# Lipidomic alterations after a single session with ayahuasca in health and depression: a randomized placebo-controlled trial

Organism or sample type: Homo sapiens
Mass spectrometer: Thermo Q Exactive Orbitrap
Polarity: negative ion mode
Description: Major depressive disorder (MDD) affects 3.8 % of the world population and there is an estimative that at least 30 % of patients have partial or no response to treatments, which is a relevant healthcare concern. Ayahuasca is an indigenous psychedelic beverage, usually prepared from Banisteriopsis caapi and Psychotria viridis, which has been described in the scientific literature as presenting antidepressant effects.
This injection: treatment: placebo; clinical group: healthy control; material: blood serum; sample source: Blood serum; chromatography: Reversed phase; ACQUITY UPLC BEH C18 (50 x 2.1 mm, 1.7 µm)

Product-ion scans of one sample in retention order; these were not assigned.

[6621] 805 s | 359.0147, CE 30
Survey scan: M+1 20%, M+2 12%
59.0137 36
174.9923 18
192.9583 5
194.9554 6
201.0253 23
202.0274 5
202.9872 13
217.0028 100
218.0060 7
359.0139 2

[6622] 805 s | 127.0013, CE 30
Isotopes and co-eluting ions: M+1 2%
59.0138 100
60.0171 3
79.9573 3
83.0502 5
85.0295 2
96.9600 59
98.9559 7
124.9913 38

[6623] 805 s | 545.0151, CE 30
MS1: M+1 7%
59.0137 15
61.9883 17
141.0167 4
154.9472 6
174.9924 5
217.0028 100
218.0065 7
220.9959 4
299.0061 16
338.9545 2
378.9842 2

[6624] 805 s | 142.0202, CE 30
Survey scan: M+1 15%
59.0138 100
60.0171 3

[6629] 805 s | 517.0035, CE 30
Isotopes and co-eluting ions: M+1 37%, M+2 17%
59.0137 16
61.9883 11
174.9923 9
192.9582 8
194.9552 7
201.0253 7
202.9874 5
217.0028 100
218.0062 6
252.9153 2
270.9257 8
350.9471 3
352.9210 2
359.0144 5
374.9919 26
375.9956 3

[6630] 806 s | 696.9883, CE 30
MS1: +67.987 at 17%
59.0137 11
61.9883 13
116.9724 3
141.0168 3
174.9922 6
217.0028 100
218.0068 7
374.9921 48
375.9960 6
532.9819 13

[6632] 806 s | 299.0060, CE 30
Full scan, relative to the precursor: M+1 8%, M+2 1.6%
59.0138 44
174.9923 25
217.0028 100
218.0062 7

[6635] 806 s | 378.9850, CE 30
59.0137 21
61.9883 18
174.9922 11
217.0028 100
219.0082 3
219.9775 9
220.9959 12
226.9866 5
276.9724 3
294.9826 4
336.9934 7
337.9940 3

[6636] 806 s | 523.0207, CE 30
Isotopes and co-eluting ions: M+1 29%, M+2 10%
59.0137 19
61.9883 19
141.0168 3
174.9923 9
192.9580 3
194.9550 3
201.0253 15
202.0274 3
202.9873 18
217.0028 100
218.0065 6
220.9960 2
359.0143 21
360.0169 7
360.9757 9
374.9924 7

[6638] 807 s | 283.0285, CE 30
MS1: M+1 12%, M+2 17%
59.0138 55
157.0355 7
159.0151 2
174.9924 7
201.0254 100
202.0270 22
202.9872 16
203.0217 4
217.0027 7

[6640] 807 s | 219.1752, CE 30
59.0138 100
60.0171 12
61.0181 3
61.9883 21
174.9923 38
175.9957 11
176.9971 2
178.9852 6
217.0028 21
219.1750 17

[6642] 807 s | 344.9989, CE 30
57.0344 3
59.0138 64
61.9883 10
87.0086 3
97.0659 3
113.0609 4
157.0354 4
159.0148 15
160.9766 9
174.9923 23
180.9406 3
187.0096 22
188.0109 3
188.9712 2
192.9587 2
194.9557 4
201.0254 60
202.0270 21
202.9873 100
203.0218 17
203.9874 3
217.0027 15

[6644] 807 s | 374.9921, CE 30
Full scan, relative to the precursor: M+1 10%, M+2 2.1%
59.0138 24
174.9924 18
217.0028 100
218.0062 8
374.9930 4

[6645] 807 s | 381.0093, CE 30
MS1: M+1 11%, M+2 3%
59.0137 17
61.9883 3
174.9923 13
217.0028 100
218.0062 8

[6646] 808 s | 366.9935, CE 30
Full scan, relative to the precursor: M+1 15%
59.0137 41
61.9883 14
141.0170 3
160.9770 3
174.9924 23
201.0254 58
202.0270 23
202.9873 100
203.0218 19
203.9892 4
217.0029 72
218.0061 5
224.9925 2

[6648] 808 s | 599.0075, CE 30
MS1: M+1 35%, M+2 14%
59.0137 15
61.9883 13
116.9723 2
141.0171 3
174.9924 7
192.9583 5
194.9554 3
201.0250 3
202.9874 9
217.0028 100
218.0060 7
359.0145 5
360.9772 4
374.9921 37
375.9952 4

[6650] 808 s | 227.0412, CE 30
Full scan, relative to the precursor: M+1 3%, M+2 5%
59.0138 100
60.0171 3
167.0199 4

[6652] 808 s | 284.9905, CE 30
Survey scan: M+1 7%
59.0138 100
60.0169 3
61.9883 8
87.0088 2
157.0356 6
158.0367 3
159.0143 3
159.0331 2
160.9765 8
174.9923 35
201.0254 97
202.0270 41
202.9874 83
203.0225 45
203.9902 4
204.0258 2
217.0027 30
283.2640 57

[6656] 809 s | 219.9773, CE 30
59.0138 100
60.0171 17
61.0180 7
61.9883 46
91.9172 2
174.9926 11
175.9958 14
176.9994 6
178.9853 23
218.0062 15
219.9778 2

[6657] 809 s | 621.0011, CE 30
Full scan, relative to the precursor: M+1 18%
59.0137 12
61.9883 18
141.0167 4
174.9923 4
217.0028 100
218.0061 9
220.9964 3
374.9920 60
375.9959 7

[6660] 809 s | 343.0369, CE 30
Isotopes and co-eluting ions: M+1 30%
59.0138 47
61.9884 3
87.0086 2
157.0353 5
159.0146 5
174.9923 5
178.9430 2
178.9783 3
187.0097 8
192.9587 4
201.0254 100
202.0271 19
202.9876 24
203.0227 5
217.0026 5

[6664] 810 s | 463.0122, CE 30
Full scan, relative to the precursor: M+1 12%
59.0137 14
61.9883 11
174.9924 7
217.0028 100
218.0064 7
220.9960 3
299.0060 8

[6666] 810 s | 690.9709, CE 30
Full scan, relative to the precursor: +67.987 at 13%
59.0137 13
61.9883 27
82.9542 4
116.9724 2
141.0167 4
174.9928 5
217.0028 100
218.0064 6
374.9920 44
375.9948 5
532.9826 4

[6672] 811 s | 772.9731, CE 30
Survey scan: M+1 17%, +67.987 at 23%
59.0137 10
61.9883 24
82.9540 3
141.0170 3
174.9924 6
217.0028 100
218.0064 7
374.9921 58
375.9962 6
532.9800 7
690.9693 2

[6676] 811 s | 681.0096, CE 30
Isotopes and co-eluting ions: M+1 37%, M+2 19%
59.0137 13
61.9883 38
116.9723 4
141.0165 5
174.9924 5
192.9587 3
201.0261 4
202.9878 7
217.0028 100
218.0063 5
359.0161 5
360.9778 5
374.9921 47
375.9955 5
517.0016 3

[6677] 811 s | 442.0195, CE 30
59.0137 21
61.9883 9
174.9923 10
201.0253 16
202.0272 3
202.9874 18
203.0213 3
217.0028 100
218.0060 7
359.0146 15
360.0162 5
360.9758 5
361.0146 3
374.9926 2

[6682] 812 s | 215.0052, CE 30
59.0138 100
91.9178 4
132.9820 3
154.9475 5
174.9924 53

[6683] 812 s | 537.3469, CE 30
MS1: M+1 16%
59.0138 24
61.9883 14
174.9924 7
217.0028 100
220.9960 2
374.9921 45
477.3258 3

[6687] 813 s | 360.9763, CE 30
59.0138 38
61.9882 4
174.9924 23
201.0255 18
202.0267 7
202.9874 20
203.0225 6
217.0028 100
218.0061 11
219.0076 2
219.9780 2

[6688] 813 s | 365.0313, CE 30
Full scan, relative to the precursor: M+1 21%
59.0138 38
61.9883 16
141.0168 3
157.0356 2
174.9925 4
178.9857 3
201.0254 100
202.0269 21
202.9873 22
203.0224 7
206.9801 2
217.0029 17
219.9774 3
220.9961 11
221.9993 2
283.0294 3
304.9648 3
